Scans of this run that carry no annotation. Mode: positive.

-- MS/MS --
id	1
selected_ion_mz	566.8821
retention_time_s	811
mz[90.9767]=55
mz[91.9799]=11
mz[107.9703]=16
mz[135.0001]=13
mz[158.9620]=88
mz[161.0102]=17
mz[162.9967]=28
mz[184.9710]=12
mz[226.9494]=100
mz[226.9889]=11
mz[227.9517]=12
mz[230.9865]=15
mz[235.0282]=12
mz[261.0634]=12
mz[267.0422]=12
mz[293.0314]=12
mz[363.9675]=14
mz[365.1021]=20

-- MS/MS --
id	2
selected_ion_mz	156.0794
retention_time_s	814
mz[78.0349]=8
mz[104.0436]=5
mz[104.0638]=6
mz[126.1211]=4
mz[128.0609]=6
mz[128.0774]=6
mz[130.0638]=6
mz[131.0665]=5
mz[141.0593]=8
mz[145.0621]=5
mz[154.0656]=13
mz[156.0783]=100

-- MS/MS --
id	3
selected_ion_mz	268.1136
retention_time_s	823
mz[73.9580]=11
mz[86.0580]=10
mz[87.0419]=14
mz[87.0826]=10
mz[98.9911]=13
mz[101.0588]=100
mz[112.0744]=10
mz[151.1343]=12
mz[167.1121]=11
mz[172.0966]=10
mz[173.0955]=16
mz[178.0763]=12
mz[184.9837]=12
mz[186.1118]=22
mz[187.1129]=21
mz[196.0614]=11
mz[226.2516]=33
mz[240.1516]=10

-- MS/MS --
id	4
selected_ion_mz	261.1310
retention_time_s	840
mz[99.0196]=10
mz[107.0899]=14
mz[123.1312]=11
mz[133.0670]=13
mz[137.0587]=18
mz[145.0973]=11
mz[146.0759]=13
mz[147.0814]=10
mz[161.0964]=17
mz[174.0738]=10
mz[176.0674]=10
mz[179.1098]=10
mz[183.1024]=10
mz[184.0943]=22
mz[189.0921]=12
mz[199.1478]=16
mz[205.0425]=11
mz[261.1322]=100

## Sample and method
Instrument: maXis
Method: RPLC positive mode, maXis impact HD
Run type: blank
Title: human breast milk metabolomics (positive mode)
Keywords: breast milk, prenatal, drugs
